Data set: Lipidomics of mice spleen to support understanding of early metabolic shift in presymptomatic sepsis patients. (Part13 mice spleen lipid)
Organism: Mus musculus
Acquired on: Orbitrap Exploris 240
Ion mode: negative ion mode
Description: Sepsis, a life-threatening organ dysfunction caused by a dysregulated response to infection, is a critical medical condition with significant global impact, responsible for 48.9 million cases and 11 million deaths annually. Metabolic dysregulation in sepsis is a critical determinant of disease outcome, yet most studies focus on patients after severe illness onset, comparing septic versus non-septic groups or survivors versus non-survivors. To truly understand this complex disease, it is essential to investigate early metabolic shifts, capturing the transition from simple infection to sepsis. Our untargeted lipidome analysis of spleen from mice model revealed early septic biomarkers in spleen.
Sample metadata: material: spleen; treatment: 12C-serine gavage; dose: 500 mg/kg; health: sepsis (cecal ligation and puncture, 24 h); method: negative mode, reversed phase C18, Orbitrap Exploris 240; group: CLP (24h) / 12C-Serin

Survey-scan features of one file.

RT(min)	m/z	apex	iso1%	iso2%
13.95	203.074	3.8e5	-	-
13.95	1037.235	3.7e5	-	-
13.95	935.112	3.4e5	-	-
13.95	1364.145	3.4e5	97	81
13.95	1386.173	2.2e5	132	-
13.95	1281.294	1.6e5	-	-
13.95	672.101	1.3e5	-	-
13.96	1097.201	8.9e5	-	-
13.96	1332.160	6.9e5	63	-
13.96	1155.184	3.6e5	57	-
13.96	1101.189	3.5e5	-	-
13.96	1369.150	3.3e5	-	-
13.96	1101.262	2.3e5	-	-
13.96	1355.182	1.6e5	-	-
13.97	1203.178	8.1e5	-	-
13.97	1179.177	5.5e5	46	-
13.97	1269.222	2.5e5	-	-
13.98	242.943	5.4e5	-	-
13.98	1351.171	1.8e5	99	-
13.99	1183.268	8.9e5	99	88
13.99	1192.163	7.3e5	112	-
13.99	1279.100	6.6e5	92	57
13.99	1202.193	5.1e5	-	-
13.99	1184.134	4.1e5	80	73
13.99	1213.226	2.0e5	109	-
13.99	808.619	1.6e5	-	-
14.00	1277.100	5.6e5	-	-
14.00	1182.129	2.4e5	75	-
14.00	1379.221	1.4e5	84	-
14.02	256.955	1.4e5	-	-
14.02	225.897	1.2e5	-	-
14.03	807.610	1.6e5	-	-
14.04	1120.241	7.6e5	52	34
14.04	1119.242	6.2e5	-	-
14.04	507.121	5.7e5	39	26
14.04	1330.038	4.0e5	89	80
14.04	1328.040	2.2e5	122	-
14.04	995.077	1.9e5	-	-
14.04	1319.146	1.4e5	105	-
14.05	1154.163	7.4e5	96	102
14.05	1146.133	7.0e5	73	57
14.05	1144.133	5.2e5	109	-
14.05	1125.208	3.7e5	110	91
14.05	1114.228	1.9e5	-	-
14.05	996.077	1.9e5	89	75
14.05	803.105	1.5e5	52	53
14.05	1234.264	1.5e5	110	81
14.06	637.589	2.4e5	41	-
14.06	856.688	2.4e5	-	-
14.06	207.837	2.0e5	-	-
14.06	229.921	1.3e5	-	-
14.07	789.144	6.5e5	67	56
14.07	1205.262	4.6e5	112	-
14.07	747.136	4.4e5	-	-
14.08	261.892	2.0e5	-	-
14.08	221.842	1.9e5	-	-
14.09	219.845	2.3e5	-	-
14.09	205.840	1.8e5	-	-
14.09	299.002	1.3e5	-	-
14.10	720.371	3.8e5	33	-
14.10	1368.150	2.7e5	-	-
14.10	710.631	1.5e5	50	-
14.11	678.604	5.6e5	53	11
14.11	1152.197	4.7e5	-	-
14.11	668.575	2.1e5	65	42
14.11	1270.071	2.1e5	89	69
14.11	695.594	1.6e5	50	-
14.11	682.591	1.5e5	-	-
14.11	1268.069	1.4e5	106	-
14.12	1153.191	6.6e5	72	55
14.12	1098.202	4.7e5	-	-
14.12	692.620	3.9e5	41	-
14.12	1151.193	3.4e5	-	-
14.12	1206.101	2.6e5	86	51
14.12	756.591	2.2e5	43	-
14.12	1204.099	2.0e5	97	-
14.12	1185.177	1.7e5	105	88
14.12	1122.208	1.2e5	-	-
14.14	1150.138	6.2e5	45	42
14.14	1229.204	4.9e5	122	-
14.14	1148.144	3.6e5	104	-
14.14	1139.241	2.8e5	95	110
14.14	1214.127	2.3e5	107	109
14.14	652.588	1.9e5	59	-
14.14	1140.109	1.7e5	80	95
14.14	709.610	1.3e5	-	-
14.14	1138.108	1.2e5	84	-
14.15	1179.191	2.6e5	88	53
14.15	1371.169	1.9e5	96	73
14.15	1344.162	1.4e5	-	-
14.15	1421.177	1.4e5	-	-
14.15	1346.159	1.3e5	-	-
14.16	832.646	4.2e5	56	46
14.16	910.659	3.5e5	54	-
14.16	1422.178	2.1e5	115	-
14.16	215.868	1.4e5	-	-
14.16	493.242	1.3e5	-	-
14.17	1243.238	3.8e5	91	61
14.17	1320.256	3.3e5	95	-
14.17	1242.238	3.0e5	-	-
14.17	1241.236	2.3e5	-	-
14.17	996.077	1.4e5	-	-
14.17	1259.173	1.3e5	107	-
14.17	1313.201	1.2e5	-	-
14.18	521.083	2.5e5	52	-
14.18	1425.183	2.2e5	76	-
14.18	888.669	2.1e5	59	-
14.18	806.606	1.5e5	-	-
14.19	1145.095	2.5e5	102	109
14.19	1018.741	2.1e5	-	-
14.20	1400.183	9.1e5	118	-
14.20	1415.218	7.4e5	51	32
14.20	1191.232	4.9e5	58	32
14.20	1424.240	4.1e5	-	-
14.20	1100.196	3.3e5	63	48
14.20	1335.305	2.6e5	102	74
14.20	1438.163	1.9e5	92	-
14.20	1334.304	1.9e5	-	-
14.20	1149.091	1.7e5	-	-
14.20	885.706	1.6e5	75	-
14.21	240.059	1.0e6	8	-
14.21	1347.325	6.6e5	118	106
14.21	1355.190	6.5e5	61	48
14.21	241.056	5.8e5	-	-
14.21	1267.227	5.2e5	66	-
14.21	1353.190	3.9e5	-	-
14.21	1099.272	3.9e5	75	92
14.21	1265.228	3.9e5	105	-
14.21	298.047	3.6e5	-	-
14.21	789.144	3.6e5	69	61
14.21	1322.534	3.5e5	106	80
14.21	446.905	2.3e5	-	-
14.21	875.145	2.0e5	-	-
14.21	203.074	1.8e5	-	-
14.21	876.681	1.8e5	45	-
14.21	1433.323	1.5e5	116	-
14.21	803.198	1.3e5	-	-
14.21	1450.208	1.3e5	-	-
14.22	203.087	7.0e5	-	-
14.22	1025.250	6.1e5	93	76
14.22	678.604	3.8e5	51	-
14.22	445.084	3.8e5	-	-
14.22	461.116	2.8e5	-	-
14.22	1435.313	2.7e5	66	62
14.22	299.044	2.5e5	-	-
14.22	952.234	2.1e5	79	-
14.22	1129.264	2.0e5	108	-
14.22	951.232	2.0e5	-	-
14.22	1325.111	1.9e5	-	-
14.22	989.648	1.7e5	95	-
14.22	201.071	1.5e5	-	-
14.22	1132.262	1.4e5	-	-
14.23	1420.245	7.1e5	115	-
14.23	995.664	4.6e5	80	-
14.23	849.661	3.8e5	-	-
14.23	1063.651	2.1e5	-	-
14.23	609.557	1.6e5	-	-
14.23	985.636	1.6e5	-	-
14.23	851.661	1.4e5	-	-
14.23	944.663	1.3e5	-	-
14.23	1472.225	1.3e5	76	-
14.23	1474.121	1.2e5	86	-
14.24	1460.203	3.1e5	92	88
14.24	1337.267	2.8e5	-	-
14.24	1057.636	1.8e5	-	-
14.24	917.649	1.5e5	59	-
14.25	1131.263	2.0e5	-	-
14.25	1353.316	1.4e5	-	-
14.27	685.543	6.6e5	39	-
14.27	893.155	3.2e5	73	65
14.27	757.504	2.8e5	43	-
14.27	225.897	1.7e5	-	-
14.27	1326.201	1.5e5	92	-
14.27	684.546	1.5e5	-	-
14.27	1180.176	1.4e5	48	-
14.27	210.950	1.4e5	-	-
14.28	1157.167	9.9e5	116	-
14.28	1308.186	9.1e5	101	-
14.28	1354.192	5.1e5	-	-
14.28	758.370	3.8e5	50	37
14.28	766.400	3.4e5	56	87
14.28	756.372	3.2e5	57	-
14.28	1162.163	2.8e5	34	-
14.28	1365.208	2.7e5	-	-
14.28	876.145	1.8e5	-	-
14.28	1223.129	1.6e5	-	-
14.28	1358.186	1.6e5	78	43
14.28	1089.125	1.5e5	-	-
14.28	776.429	1.4e5	-	-
14.28	1445.246	1.4e5	113	-
14.28	239.949	1.4e5	-	-
14.28	1286.189	1.4e5	-	-
14.28	753.531	1.3e5	-	-
14.29	1416.148	1.6e5	92	51
14.29	1143.205	1.6e5	104	-
14.29	803.105	1.5e5	-	-
14.30	1283.201	1.7e5	-	-
14.30	938.683	1.3e5	57	-
14.31	1257.287	8.6e5	104	107
14.31	1278.209	8.5e5	67	47
14.31	1276.213	5.8e5	103	-
14.31	1282.221	1.6e5	-	-
14.31	1185.326	1.4e5	80	79
14.31	1287.242	1.3e5	127	-
14.32	1266.174	7.5e5	100	-
14.32	1258.151	4.2e5	100	88
14.32	1256.152	2.4e5	98	-
14.33	1483.142	1.3e5	-	-
14.36	207.837	2.0e5	-	-
14.36	205.840	1.8e5	-	-
14.36	221.842	1.5e5	-	-
14.36	215.868	1.4e5	-	-
14.36	263.889	1.2e5	-	-
14.37	1347.158	2.2e5	-	-
14.37	762.578	2.1e5	60	-
14.37	1343.160	1.6e5	-	-
14.37	502.138	1.6e5	-	-
14.38	771.478	9.4e5	54	69
14.38	781.507	9.2e5	48	35
14.38	791.536	5.5e5	58	14
14.38	806.595	4.3e5	63	21
14.38	1421.176	4.0e5	120	-
14.38	1330.213	3.5e5	92	77
14.38	646.611	1.9e5	-	-
14.38	809.454	1.5e5	-	-
14.38	1413.154	1.3e5	-	-
14.38	1454.259	1.3e5	-	-
14.40	1397.236	2.8e5	-	-
14.40	1370.159	2.7e5	89	84
14.40	219.845	2.3e5	-	-
14.40	1457.203	2.1e5	-	-
14.40	1415.145	2.0e5	-	-
14.40	718.616	1.9e5	47	-
14.40	859.524	1.6e5	50	-
14.40	493.242	1.6e5	30	-
14.40	299.002	1.5e5	-	-
14.40	800.618	1.5e5	57	-
14.41	656.575	9.2e5	45	36
14.41	734.591	5.1e5	52	-
14.41	261.892	2.0e5	-	-
14.41	679.581	1.7e5	-	-
14.41	1348.155	1.4e5	64	-
14.42	924.675	9.9e5	54	19
14.42	873.676	4.5e5	54	-
14.42	992.661	3.0e5	60	-
14.42	1301.243	2.3e5	127	-
14.42	914.640	1.7e5	-	-
14.42	755.492	1.5e5	-	-
14.42	745.463	1.2e5	-	-
14.43	1344.161	1.9e5	132	104
14.43	1223.225	1.5e5	94	-
14.43	850.632	1.3e5	-	-
14.44	1488.230	9.0e5	64	-
14.44	1097.200	5.9e5	101	107
14.44	1225.226	2.1e5	69	61
14.44	1267.229	1.8e5	61	62
14.45	1463.332	9.9e5	112	-
14.45	1310.187	7.0e5	69	48
14.45	1187.252	5.3e5	114	-
14.45	1421.345	4.9e5	125	-
14.45	1174.293	2.2e5	115	79
14.45	1408.324	2.2e5	134	-
14.45	1491.227	2.1e5	56	-
14.45	514.893	2.1e5	-	-
14.45	875.145	1.9e5	-	-
14.45	1341.260	1.9e5	66	-
14.45	1266.232	1.3e5	-	-
14.46	297.047	1.0e6	20	15
14.46	1474.206	8.2e5	123	-
14.46	240.058	7.6e5	-	-
14.46	1307.185	7.3e5	-	-
14.46	1484.235	7.1e5	132	-
14.46	1294.226	5.8e5	-	-
14.46	387.097	5.8e5	32	17
14.46	241.056	5.5e5	-	-
14.46	1099.273	5.0e5	91	86
14.46	965.194	4.9e5	68	78
14.46	378.918	4.5e5	-	-
14.46	203.087	3.9e5	-	-
14.46	1494.264	3.9e5	84	107
14.46	310.931	3.7e5	-	-
14.46	1458.204	3.2e5	114	-
14.46	1367.149	2.6e5	-	-
14.46	1173.290	1.9e5	-	-
14.46	1396.123	1.8e5	-	-
14.46	1026.253	1.8e5	66	-
14.46	1025.252	1.5e5	-	-
14.46	1443.231	1.3e5	109	-
14.47	1234.256	4.8e5	108	86
14.47	1233.257	3.5e5	-	-
14.47	288.936	2.1e5	-	-
14.48	1490.229	3.6e5	-	-
14.48	1340.263	2.7e5	-	-
14.54	221.842	1.6e5	-	-
14.55	1284.195	3.3e5	124	109
14.55	205.840	1.7e5	-	-
14.55	261.892	1.6e5	-	-
14.55	1382.110	1.5e5	117	-
14.56	1361.208	4.3e5	120	-
14.56	1283.194	2.5e5	-	-
14.56	219.845	2.1e5	-	-
14.57	694.635	8.8e5	47	14
14.57	1311.203	4.2e5	-	-
14.57	684.607	3.0e5	54	46
14.57	711.625	2.5e5	50	-
14.57	1313.212	2.2e5	60	52
14.57	1426.166	1.5e5	67	-
14.58	1158.168	9.9e5	-	-
14.58	1161.165	4.9e5	46	28
14.59	1340.194	6.9e5	124	-
14.59	1233.257	5.4e5	123	-
14.59	1025.162	1.5e5	100	81
14.59	668.620	1.3e5	56	-
14.60	1331.305	5.7e5	108	-
14.60	1332.171	4.2e5	95	105
14.60	1350.233	3.7e5	125	-
14.60	1330.172	2.4e5	101	-
14.60	1360.263	1.3e5	-	-
14.61	748.402	2.1e5	40	-
14.61	1223.228	1.6e5	120	-
14.63	1097.201	3.2e5	-	-
14.63	1301.244	2.9e5	111	108
14.63	1100.200	2.3e5	55	-
14.63	207.837	1.7e5	-	-
14.66	697.610	1.6e5	56	-
14.67	680.620	9.2e5	48	15
14.67	670.591	2.8e5	40	34
14.67	226.966	1.8e5	-	-
14.68	1486.354	1.0e6	125	-
14.68	224.027	9.0e5	10	-
14.68	202.079	8.9e5	-	-
14.68	297.047	7.6e5	-	-
14.68	225.025	7.2e5	-	-
14.68	1400.235	6.6e5	-	-
14.68	1293.225	5.1e5	129	-
14.68	240.058	3.9e5	-	-
14.68	241.057	3.0e5	-	-
14.68	387.097	2.4e5	26	-
14.68	203.087	2.2e5	-	-
14.68	298.047	1.4e5	-	-
14.68	1470.610	1.2e5	-	-
14.69	1217.134	6.4e5	95	-
14.69	1397.236	6.3e5	127	-
14.69	1221.133	4.2e5	43	24
14.69	1402.235	3.3e5	51	-
14.69	1173.289	3.2e5	110	100
14.69	1495.362	1.7e5	111	-
14.69	368.889	1.4e5	-	-
14.69	1482.342	1.4e5	141	-
14.70	743.139	3.9e5	74	55
14.75	1298.172	2.5e5	91	66
14.75	1297.172	1.5e5	-	-
14.75	1452.262	1.4e5	98	95
14.76	1311.204	2.3e5	99	-
14.76	1306.202	1.4e5	-	-
14.77	219.845	2.5e5	-	-
14.78	1399.235	8.2e5	-	-
14.78	713.575	4.7e5	47	12
14.78	1401.234	4.6e5	-	-
14.78	794.431	2.8e5	43	59
14.78	261.892	1.9e5	-	-
14.78	1279.099	1.7e5	76	51
14.78	781.562	1.7e5	54	-
14.78	788.399	1.4e5	39	-
14.78	712.578	1.3e5	-	-
14.78	229.921	1.3e5	-	-
14.79	784.403	3.8e5	45	103
14.79	215.868	1.6e5	-	-
14.79	1277.100	1.4e5	-	-
14.79	502.138	1.4e5	33	76
14.79	239.949	1.3e5	-	-
14.79	493.242	1.3e5	33	-
14.80	221.842	1.7e5	-	-
14.80	207.837	1.6e5	-	-
14.80	1173.290	1.5e5	105	94
14.80	1443.187	1.3e5	-	-
14.81	205.840	1.8e5	-	-
14.81	263.889	1.4e5	-	-
14.82	1301.245	3.1e5	113	-
14.83	1187.251	9.1e5	115	-
14.83	1225.227	3.0e5	69	55
14.83	1223.226	1.6e5	109	-
14.85	1414.223	5.6e5	121	-
14.85	1252.220	3.9e5	-	-
14.85	1405.325	3.6e5	123	-
14.85	1097.201	3.6e5	105	105
14.85	1406.192	3.2e5	101	95
14.85	1424.252	2.9e5	124	-
14.85	1086.129	1.9e5	94	-
14.86	1313.212	1.8e5	67	-
14.87	1441.191	2.2e5	-	-
14.87	1439.193	1.4e5	-	-
14.88	1085.128	1.9e5	-	-
14.89	239.060	9.0e5	-	-
14.89	313.078	7.0e5	21	13
14.89	224.027	4.7e5	8	-
14.89	225.025	4.2e5	-	-
14.89	297.047	4.2e5	-	-
14.89	240.059	1.4e5	-	-
14.90	1338.269	5.1e5	118	94
